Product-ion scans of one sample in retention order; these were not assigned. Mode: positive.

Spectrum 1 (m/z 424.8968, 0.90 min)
288.9219 42
220.9350 61
90.9768 100

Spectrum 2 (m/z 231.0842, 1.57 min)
231.0847 100
210.9552 4
207.9712 4
207.1402 4
185.0292 3
164.9841 4
161.0124 5
147.0145 4
112.9901 3
111.0441 3
90.8974 3
86.0967 5
84.9600 7

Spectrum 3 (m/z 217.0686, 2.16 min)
217.0688 100
211.2189 3
199.0142 5
198.1140 6
194.9430 6
193.9471 7
193.8607 3
189.0074 4
155.1113 3
147.1178 4
111.0446 4
105.0706 4
102.9705 3
101.0602 3
96.1105 3
91.0540 3
87.0442 4
86.0961 3
84.9599 6
83.0494 5
81.0337 3
78.9600 3

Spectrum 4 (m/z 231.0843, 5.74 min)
231.0843 100
218.1946 3
210.9564 5
207.9723 6
192.9454 6
182.9620 4
161.0127 6
88.1090 3
86.0603 4
84.9599 4

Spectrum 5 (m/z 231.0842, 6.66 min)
231.0848 100
210.9553 6
207.9731 5
203.0247 5
192.9455 5
184.9563 5
182.9614 5
161.0126 5
153.0545 4
150.0415 5
99.0444 4
86.0606 4
84.9601 8
70.8843 3

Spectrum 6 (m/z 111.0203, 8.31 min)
106.0149 6
97.0096 83
88.0044 100
83.0493 16

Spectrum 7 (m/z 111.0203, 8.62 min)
106.0149 5
97.0097 75
88.0044 100
83.0494 10

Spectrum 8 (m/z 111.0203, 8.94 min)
106.0149 4
97.0096 75
93.0700 5
88.0044 100
83.0493 6

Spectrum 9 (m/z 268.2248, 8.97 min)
268.2246 66
251.0186 12
136.0619 100

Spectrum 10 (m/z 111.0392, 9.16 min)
106.0149 4
97.0096 69
88.0044 100
83.0494 5

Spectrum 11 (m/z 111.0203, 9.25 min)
106.0150 5
97.0097 71
88.0044 100
83.0494 4

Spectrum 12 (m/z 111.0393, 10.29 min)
106.0149 4
97.0097 67
88.0044 100
87.0042 8

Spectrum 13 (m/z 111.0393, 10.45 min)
97.0096 69
88.0044 100
87.0042 8

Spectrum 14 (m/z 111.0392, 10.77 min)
97.0097 68
88.0044 100
87.0042 7

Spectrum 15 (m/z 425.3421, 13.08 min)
425.3372 100
237.1107 9
171.0808 40
163.1491 9
161.1331 9
147.1171 9
137.1332 9
135.1170 20
135.0443 18
133.1012 10
123.1169 15
123.0417 18
121.1014 20
121.0648 14
119.0858 11
109.1014 27
107.0857 20
105.0702 9
95.0857 33
93.0701 11
83.0858 13
81.0702 23

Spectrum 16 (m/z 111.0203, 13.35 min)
97.0097 73
93.0700 4
88.0044 100
87.0042 11

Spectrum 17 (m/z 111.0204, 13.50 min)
106.0150 4
97.0097 67
88.0044 100
87.0043 10

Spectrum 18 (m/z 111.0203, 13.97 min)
106.0149 4
97.0097 72
88.0044 100
87.0042 12

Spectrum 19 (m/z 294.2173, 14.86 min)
294.2168 100
249.1598 60
221.1659 12
125.0709 24

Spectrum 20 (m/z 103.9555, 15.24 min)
87.0443 100

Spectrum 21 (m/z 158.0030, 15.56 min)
148.0186 4
125.0026 100
112.1121 4
112.0758 5
106.9920 31
97.0077 74
78.9972 8

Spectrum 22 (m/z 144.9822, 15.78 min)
127.0391 9
122.0194 100
121.9663 18
99.0441 39
97.0077 18
85.0286 5
71.0495 9

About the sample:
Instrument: Q Exactive
Run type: blank
Method: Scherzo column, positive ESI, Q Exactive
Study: Tomato Endophyte Positive Mode
